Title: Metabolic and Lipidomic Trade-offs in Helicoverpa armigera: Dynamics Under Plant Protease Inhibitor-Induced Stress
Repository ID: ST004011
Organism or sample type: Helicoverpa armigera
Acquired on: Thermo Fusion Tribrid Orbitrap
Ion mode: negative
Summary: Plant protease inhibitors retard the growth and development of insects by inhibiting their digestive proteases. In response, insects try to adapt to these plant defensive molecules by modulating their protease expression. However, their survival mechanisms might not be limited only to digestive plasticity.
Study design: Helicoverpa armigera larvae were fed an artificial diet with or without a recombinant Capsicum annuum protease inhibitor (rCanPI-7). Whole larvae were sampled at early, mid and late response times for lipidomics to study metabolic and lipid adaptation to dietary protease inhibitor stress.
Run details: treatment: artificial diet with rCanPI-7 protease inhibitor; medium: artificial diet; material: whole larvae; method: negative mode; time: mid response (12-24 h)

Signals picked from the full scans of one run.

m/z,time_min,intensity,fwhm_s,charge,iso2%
907.401,9.10,1.1e4,47,-,-
579.873,9.10,1.0e4,95,-,-
489.417,9.10,1.0e4,9,-,-
609.486,9.13,2.8e4,20,1,-
522.425,9.13,1.9e4,20,-,-
839.414,9.13,1.6e4,39,1,-
706.813,9.13,1.1e4,52,-,-
461.364,9.13,1.1e4,16,-,-
443.898,9.13,1.1e4,100,-,-
975.388,9.13,9.8e3,29,-,-
654.423,9.16,9.5e4,13,1,-
751.411,9.16,2.5e4,11,1,55
719.340,9.16,1.9e4,9,-,-
681.460,9.16,1.6e4,13,-,-
716.841,9.16,1.5e4,63,-,-
850.820,9.16,1.5e4,57,-,-
787.414,9.16,1.4e4,25,1,-
579.463,9.16,1.2e4,32,-,-
676.444,9.16,1.1e4,14,-,-
523.090,9.16,1.1e4,113,-,-
523.437,9.19,7.8e4,29,1,-
870.452,9.19,3.7e4,14,1,-
860.848,9.19,2.3e4,61,-,-
933.417,9.19,2.2e4,36,-,-
773.408,9.19,2.0e4,14,-,-
791.531,9.19,1.9e4,18,1,-
502.850,9.19,1.5e4,99,-,-
605.888,9.19,1.4e4,66,-,-
434.863,9.19,1.3e4,102,-,-
689.425,9.19,1.2e4,11,-,-
590.903,9.19,1.1e4,99,-,-
772.803,9.19,1.1e4,45,-,-
589.411,9.19,1.0e4,14,-,-
635.502,9.22,8.7e4,27,1,10
647.501,9.22,6.0e4,16,1,-
802.465,9.22,6.0e4,14,1,-
607.393,9.22,4.4e4,14,1,38
589.298,9.22,4.0e4,18,1,35
938.440,9.22,2.8e4,14,1,-
537.901,9.22,2.2e4,63,-,-
1006.427,9.22,1.6e4,14,-,-
634.412,9.22,1.5e4,13,-,-
933.467,9.22,1.1e4,14,-,-
703.489,9.22,1.1e4,29,-,-
699.329,9.22,1.1e4,7,-,-
621.486,9.22,1.1e4,9,-,-
571.416,9.22,1.1e4,9,-,-
550.447,9.25,3.4e4,11,-,-
731.399,9.25,2.3e4,13,1,-
643.437,9.25,2.2e4,13,-,-
540.420,9.25,1.6e4,11,-,-
781.458,9.25,1.3e4,16,-,-
555.442,9.25,1.2e4,38,-,-
928.836,9.25,1.1e4,45,-,-
877.546,9.25,1.1e4,9,-,-
511.885,9.25,1.1e4,91,-,-
890.517,9.28,6.1e4,13,1,17
569.352,9.28,4.7e4,16,1,-
571.437,9.28,3.6e4,36,1,-
958.505,9.28,3.1e4,14,1,-
746.499,9.28,3.0e4,18,1,-
1026.492,9.28,2.7e4,13,1,-
715.517,9.28,1.7e4,29,-,-
667.481,9.28,1.7e4,13,-,-
1094.479,9.28,1.7e4,14,1,-
1162.467,9.28,1.5e4,13,-,-
717.472,9.28,1.3e4,16,-,-
942.536,9.31,2.4e4,20,1,-
883.453,9.31,1.1e4,9,-,-
633.473,9.31,9.6e3,11,-,-
808.476,9.31,9.3e3,14,-,-
899.491,9.34,6.2e4,16,1,16
409.311,9.34,6.0e4,31,1,-
741.553,9.34,3.5e4,38,1,-
967.479,9.34,2.8e4,18,1,-
1035.466,9.34,2.4e4,18,1,-
617.467,9.34,2.0e4,14,-,-
785.489,9.34,2.0e4,18,1,-
1103.453,9.34,1.7e4,14,1,-
949.506,9.34,1.1e4,18,-,-
1171.441,9.34,1.0e4,11,-,-
993.494,9.37,4.9e4,22,1,-
661.483,9.37,4.6e4,22,1,-
379.269,9.37,1.6e4,127,-,-
697.454,9.37,1.5e4,11,-,-
925.504,9.40,8.1e4,22,1,13
714.513,9.40,4.5e4,31,-,-
765.515,9.40,3.3e4,22,1,-
1129.469,9.40,2.8e4,20,1,-
980.547,9.40,2.0e4,18,1,-
1197.457,9.40,1.6e4,18,1,-
811.504,9.43,5.8e4,25,1,22
912.559,9.43,3.2e4,20,1,-
659.467,9.43,2.1e4,18,-,-
411.385,9.43,1.8e4,11,-,-
707.466,9.43,1.4e4,14,-,-
664.486,9.43,9.7e3,70,-,-
677.500,9.46,8.4e4,14,1,12
473.364,9.46,7.8e4,14,1,-
669.496,9.46,6.8e4,14,1,-
